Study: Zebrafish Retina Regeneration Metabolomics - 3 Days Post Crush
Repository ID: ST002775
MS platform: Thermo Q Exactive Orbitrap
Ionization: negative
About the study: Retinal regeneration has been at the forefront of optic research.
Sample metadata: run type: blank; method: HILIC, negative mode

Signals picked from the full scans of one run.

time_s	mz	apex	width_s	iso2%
159	234.820	2.3e5	47	-
159	121.040	2.0e5	7	-
159	116.914	1.3e5	8	-
159	158.917	8.8e4	14	-
159	116.024	7.0e4	151	-
159	176.932	6.7e4	81	-
159	93.008	6.4e4	122	-
159	235.820	5.5e4	9	-
159	150.067	4.5e4	23	-
159	215.092	3.6e4	6	-
160	416.705	8.6e4	42	-
160	120.056	6.9e4	162	-
160	465.010	5.5e4	61	-
160	116.042	5.2e4	24	-
160	336.767	4.8e4	23	-
160	141.055	4.4e4	7	-
160	251.149	4.1e4	9	-
161	339.762	1.1e5	65	-
161	158.945	7.6e4	18	-
161	207.114	4.3e4	27	-
161	148.095	4.0e4	9	-
161	158.956	3.7e4	12	-
162	155.865	1.3e5	105	-
162	341.824	7.2e4	47	-
162	429.052	4.0e4	9	-
162	156.912	3.7e4	17	-
163	213.149	4.8e4	180	-
163	101.923	4.6e4	14	-
163	201.113	4.2e4	30	-
164	177.884	5.1e4	77	-
165	152.886	6.6e4	73	-
165	199.097	4.9e4	131	-
165	228.205	4.2e4	17	-
165	87.019	4.0e4	37	-
165	69.008	4.0e4	41	-
166	150.889	2.3e5	55	-
166	175.934	2.0e5	124	-
166	529.464	1.3e5	46	-
166	235.820	6.6e4	14	-
166	230.945	3.7e4	14	-
167	121.040	2.4e5	53	-
167	123.055	6.9e4	89	-
167	318.778	5.0e4	17	-
167	140.025	4.8e4	129	-
167	498.971	4.5e4	24	-
167	130.058	3.8e4	40	-
167	240.942	3.2e4	6	-
168	236.817	8.0e4	32	-
168	138.889	7.9e4	35	-
168	134.035	7.8e4	151	-
168	161.943	7.3e4	12	-
168	478.680	5.8e4	40	-
168	179.997	5.2e4	59	-
168	216.848	5.1e4	40	-
168	198.864	5.0e4	39	-
168	122.024	4.8e4	43	-
168	152.043	4.0e4	17	-
168	378.193	3.8e4	6	-
169	104.024	2.1e5	149	-
169	411.113	4.4e4	7	-
169	249.150	4.3e4	34	-
169	247.171	3.0e4	8	-
170	789.538	4.2e4	12	-
170	181.842	3.3e4	13	-
171	233.103	1.1e5	12	-
171	146.053	4.7e4	10	-
171	158.949	4.1e4	19	-
172	314.806	1.1e5	76	-
172	116.947	4.0e4	8	-
172	160.892	3.8e4	10	-
172	170.938	3.8e4	25	-
172	251.149	3.6e4	6	-
173	184.937	7.5e4	93	-
173	143.034	4.6e4	9	-
173	156.894	3.6e4	9	-
174	106.040	1.2e5	154	-
174	154.098	1.0e5	43	-
174	169.025	7.3e4	110	-
174	199.929	5.3e4	40	-
174	378.754	5.2e4	39	-
174	171.831	5.0e4	21	-
174	196.869	4.0e4	8	-
174	461.016	3.6e4	5	-
174	158.960	3.4e4	5	-
175	254.852	1.2e5	89	-
175	172.892	6.6e4	110	-
175	138.875	4.5e4	43	-
175	186.158	3.5e4	20	-
175	191.119	3.4e4	8	-
177	218.858	9.0e4	68	-
177	396.765	6.9e4	60	-
177	125.023	3.8e4	14	-
177	372.764	3.7e4	31	-
177	172.105	3.6e4	10	-
177	429.051	3.5e4	10	-
177	194.111	3.4e4	7	-
177	399.783	2.7e4	12	-
178	178.062	1.2e5	143	-
178	144.056	5.9e4	146	-
178	112.039	4.6e4	141	-
178	296.795	3.8e4	27	-
180	199.929	4.5e4	7	-
180	281.886	3.4e4	12	-
180	187.061	3.1e4	8	-
181	316.803	4.4e4	57	-
181	174.946	4.4e4	9	-
184	143.034	4.0e4	24	-
184	130.095	3.7e4	7	-
184	216.013	2.9e4	14	-
185	133.040	3.4e4	6	-
185	112.014	3.3e4	13	-
185	199.911	3.0e4	5	-
185	190.972	3.0e4	18	-
186	116.937	6.1e4	12	-
187	235.820	4.4e4	10	-
187	199.927	4.2e4	38	-
187	141.055	4.0e4	60	-
188	108.019	9.2e4	151	-
188	205.160	3.7e4	4	-
191	219.852	2.7e4	7	-
192	215.092	4.0e4	29	-
192	124.003	3.8e4	23	-
192	146.035	3.4e4	10	-
192	247.171	3.1e4	5	-
193	221.182	3.7e4	32	-
193	328.236	3.2e4	10	-
193	243.010	3.0e4	5	-
193	228.205	2.8e4	4	-
194	374.328	2.4e5	22	-
194	290.805	5.6e4	104	-
194	326.239	5.3e4	21	-
194	350.284	4.1e4	19	-
194	161.943	3.9e4	14	-
195	281.886	3.0e4	8	-
195	138.030	2.6e4	12	-
196	162.019	4.3e4	31	-
197	191.092	4.1e4	25	-
197	76.958	3.7e4	40	-
197	498.971	3.5e4	14	-
197	196.869	3.5e4	5	-
198	186.158	2.8e4	6	-
201	158.943	1.2e5	5	-
201	100.003	4.1e4	60	-
202	177.905	5.1e4	75	-
202	172.105	3.7e4	17	-
202	251.148	2.9e4	8	-
202	118.899	2.6e4	5	-
203	137.891	2.5e5	72	-
203	141.020	4.5e4	10	-
203	122.024	4.4e4	15	-
203	228.205	3.6e4	20	-
203	205.160	3.5e4	17	-
203	162.893	3.2e4	10	-
203	187.061	3.1e4	12	-
204	119.024	9.9e4	153	-
204	117.932	9.9e4	18	-
204	234.843	8.4e4	83	-
204	116.941	7.1e4	10	-
204	196.895	6.5e4	105	-
204	158.943	6.3e4	12	-
204	132.056	5.6e4	48	-
204	236.105	3.4e4	9	-
204	149.060	3.1e4	7	-
205	143.964	4.0e4	22	-
206	119.985	6.7e4	178	-
206	208.825	4.4e4	106	-
206	285.127	4.3e4	5	-
206	186.158	3.9e4	17	-
207	232.846	1.1e5	97	-
207	146.053	3.4e4	9	-
208	264.161	4.2e4	6	-
209	151.025	8.0e4	5	-
210	112.003	4.7e4	43	-
210	124.003	3.6e4	35	-
210	187.134	3.4e4	12	-
210	264.950	3.3e4	23	-
211	171.831	1.1e5	68	-
211	168.030	3.8e4	15	-
211	157.871	3.6e4	10	-
211	157.061	3.5e4	8	-
211	134.917	3.3e4	10	-
211	247.171	2.8e4	14	-
212	116.079	6.2e4	143	-
212	162.893	4.2e4	10	-
212	170.996	3.5e4	13	-
212	221.104	3.3e4	10	-
213	116.941	6.4e4	40	-
213	158.910	5.9e4	14	-
214	290.969	4.0e4	4	-
214	215.092	3.9e4	27	-
214	350.761	3.8e4	8	-
214	235.828	3.5e4	19	-
215	339.797	9.1e4	82	-
215	174.828	3.1e4	24	-
216	136.862	2.1e5	70	-
216	342.799	8.2e4	95	-
216	292.802	5.1e4	84	-
216	191.858	4.6e4	36	-
217	178.815	4.6e4	18	-
219	116.930	1.8e5	4	-
